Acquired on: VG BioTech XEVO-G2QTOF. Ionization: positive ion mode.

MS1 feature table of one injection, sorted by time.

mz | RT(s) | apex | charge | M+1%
129.055 | 56 | 6.9e2 | - | -
259.079 | 56 | 6.0e2 | - | -
193.068 | 56 | 8.9e2 | - | -
226.071 | 56 | 5.9e2 | - | -
337.090 | 56 | 1.3e3 | - | -
174.111 | 56 | 8.9e2 | - | -
645.182 | 56 | 7.2e2 | - | -
183.083 | 56 | 5.2e2 | - | -
215.138 | 57 | 1.0e3 | - | -
109.028 | 57 | 1.0e3 | - | -
100.040 | 57 | 7.1e2 | - | -
163.060 | 57 | 1.2e3 | - | -
99.044 | 57 | 9.5e2 | - | -
368.156 | 57 | 8.8e2 | - | -
117.055 | 57 | 7.3e2 | - | -
186.075 | 57 | 7.0e2 | - | -
111.044 | 57 | 5.6e2 | - | -
265.112 | 57 | 5.0e2 | - | -
137.080 | 57 | 1.1e3 | - | -
245.086 | 57 | 5.6e2 | - | -
199.064 | 57 | 5.0e2 | - | -
82.029 | 57 | 1.3e3 | - | -
236.151 | 57 | 6.7e2 | - | -
131.069 | 57 | 5.3e2 | - | -
523.171 | 57 | 5.0e2 | 1 | 32
70.065 | 57 | 1.1e3 | - | -
295.102 | 57 | 1.0e3 | - | -
382.171 | 57 | 7.7e2 | - | -
285.117 | 57 | 7.5e2 | - | -
101.060 | 57 | 6.0e2 | - | -
544.135 | 57 | 5.6e2 | - | -
133.049 | 57 | 5.5e2 | - | -
442.156 | 57 | 5.1e2 | - | -
289.099 | 57 | 5.1e2 | - | -
97.028 | 57 | 1.2e3 | - | -
272.113 | 57 | 1.1e3 | 1 | 23
154.084 | 57 | 6.6e2 | - | -
224.113 | 57 | 6.4e2 | - | -
166.082 | 57 | 5.4e2 | - | -
175.110 | 57 | 5.0e2 | - | -
